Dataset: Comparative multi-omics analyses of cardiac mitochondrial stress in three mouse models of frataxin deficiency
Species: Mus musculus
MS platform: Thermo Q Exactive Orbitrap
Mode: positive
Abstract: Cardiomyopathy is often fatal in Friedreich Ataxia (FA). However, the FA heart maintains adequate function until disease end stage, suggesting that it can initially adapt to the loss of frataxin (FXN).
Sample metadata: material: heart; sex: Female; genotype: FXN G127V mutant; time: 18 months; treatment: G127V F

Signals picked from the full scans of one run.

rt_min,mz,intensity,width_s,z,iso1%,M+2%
1.94,415.211,3.8e6,12,1,26,4
1.94,432.238,2.4e6,14,1,27,4
1.96,387.193,4.9e5,11,1,23,-
1.98,442.338,1.6e7,12,1,24,4
1.98,447.293,1.4e6,11,1,20,3
1.98,505.335,7.8e5,14,1,24,-
1.98,425.311,7.1e5,15,1,21,-
1.98,382.280,5.2e5,14,1,20,-
2.00,694.422,8.1e5,16,1,34,-
2.02,716.435,5.7e5,16,2,77,-
2.04,384.296,1.1e7,12,1,20,3
2.04,367.269,2.8e6,12,1,19,3
2.04,650.396,1.1e6,17,2,64,-
2.06,389.251,1.7e6,11,1,18,-
2.06,628.383,1.1e6,19,2,63,-
2.06,672.409,8.8e5,19,2,70,-
2.06,331.209,8.8e5,12,1,16,-
2.06,694.924,5.4e5,16,1,16,-
2.06,324.238,5.1e5,11,1,15,-
2.06,738.448,4.8e5,19,2,66,-
2.06,412.327,4.7e5,12,1,19,-
2.10,309.227,5.5e6,11,1,15,2
2.10,326.254,3.4e6,11,1,16,2
2.10,421.259,5.7e5,17,2,41,-
2.12,606.370,1.1e6,21,2,60,-
2.12,584.357,1.0e6,20,2,53,-
2.12,399.246,6.9e5,15,2,36,-
2.12,736.433,6.9e5,16,1,36,-
2.12,428.374,6.0e5,20,1,26,-
2.12,518.318,5.5e5,20,1,19,-
2.12,354.285,5.1e5,11,1,21,-
2.14,251.185,1.2e7,10,1,13,1
2.14,562.344,9.0e5,20,2,52,-
2.14,427.361,5.6e5,20,-,-,-
2.16,273.167,1.5e6,10,1,11,-
2.16,268.212,6.5e5,10,1,13,-
2.18,296.243,6.4e5,10,1,16,-
2.20,114.066,6.2e6,17,-,-,-
2.20,426.358,2.1e6,20,-,-,-
2.20,564.359,1.9e6,13,1,26,6
2.20,648.380,1.4e6,15,1,34,-
2.20,608.385,1.1e6,14,1,29,6
2.20,692.406,1.0e6,16,-,-,-
2.20,524.372,7.6e5,20,1,27,5
2.20,540.331,6.5e5,20,-,-,-
2.20,652.412,6.2e5,15,-,-,-
2.23,83.060,7.1e6,26,-,-,-
2.23,520.333,3.2e6,11,1,23,4
2.23,424.342,2.7e6,19,1,28,-
2.23,604.354,1.7e6,14,1,30,-
2.25,560.328,1.8e6,13,1,28,-
2.27,476.307,4.4e6,11,1,23,4
2.27,398.327,2.9e6,18,1,25,-
2.27,400.342,2.1e6,20,1,27,4
2.27,516.302,1.5e6,11,1,24,-
2.29,432.280,5.5e6,11,1,20,3
2.29,171.149,1.6e6,56,-,-,-
2.29,291.199,9.8e5,11,1,19,-
2.31,396.311,2.1e6,19,1,25,-
2.31,496.340,1.5e6,19,1,26,5
2.31,472.276,1.0e6,11,1,24,-
2.33,388.254,6.3e6,11,1,17,3
2.33,193.144,1.6e6,9,1,10,-
2.33,210.170,4.8e5,9,1,9,11
2.37,372.311,1.9e6,19,1,24,4
2.37,428.249,5.3e5,13,1,20,-
2.39,344.228,6.3e6,9,1,15,2
2.39,327.201,1.0e6,9,1,13,-
2.39,442.353,7.1e5,22,1,30,-
2.42,83.060,6.4e6,13,-,-,-
2.42,114.066,6.1e6,22,-,-,-
2.42,370.295,3.0e6,19,1,23,-
2.42,372.259,6.9e5,9,1,20,-
2.42,349.183,6.0e5,9,1,14,-
2.44,440.337,8.3e5,22,1,28,-
2.48,300.202,4.0e6,9,1,12,2
2.48,283.175,1.8e6,9,1,13,-
2.48,368.280,1.5e6,17,1,25,-
2.48,328.233,1.2e6,9,1,15,-
2.48,305.157,7.4e5,9,1,13,-
2.48,162.091,6.5e5,10,1,11,-
2.50,88.076,2.7e6,4,-,-,-
2.55,344.280,3.3e6,18,1,19,2
2.57,239.149,2.5e6,9,1,10,2
2.57,256.175,1.8e6,9,1,11,-
2.57,284.207,1.4e6,9,1,13,-
2.57,414.321,9.8e5,19,1,26,-
2.59,88.076,1.2e7,12,1,4,-
2.59,342.264,1.8e6,17,1,19,-
2.59,261.131,6.7e5,9,1,10,-
2.61,192.160,2.6e6,12,1,9,-
2.70,114.091,1.4e6,23,-,-,-
2.72,83.060,5.8e6,9,-,-,-
2.72,195.123,4.4e6,9,1,8,1
2.72,218.212,1.1e6,16,1,13,-
2.72,212.149,8.4e5,9,1,7,-
2.72,388.306,8.4e5,21,1,22,3
2.74,316.248,4.2e6,14,1,19,2
2.74,240.181,1.9e6,9,1,10,-
2.74,217.105,1.0e6,9,1,9,-
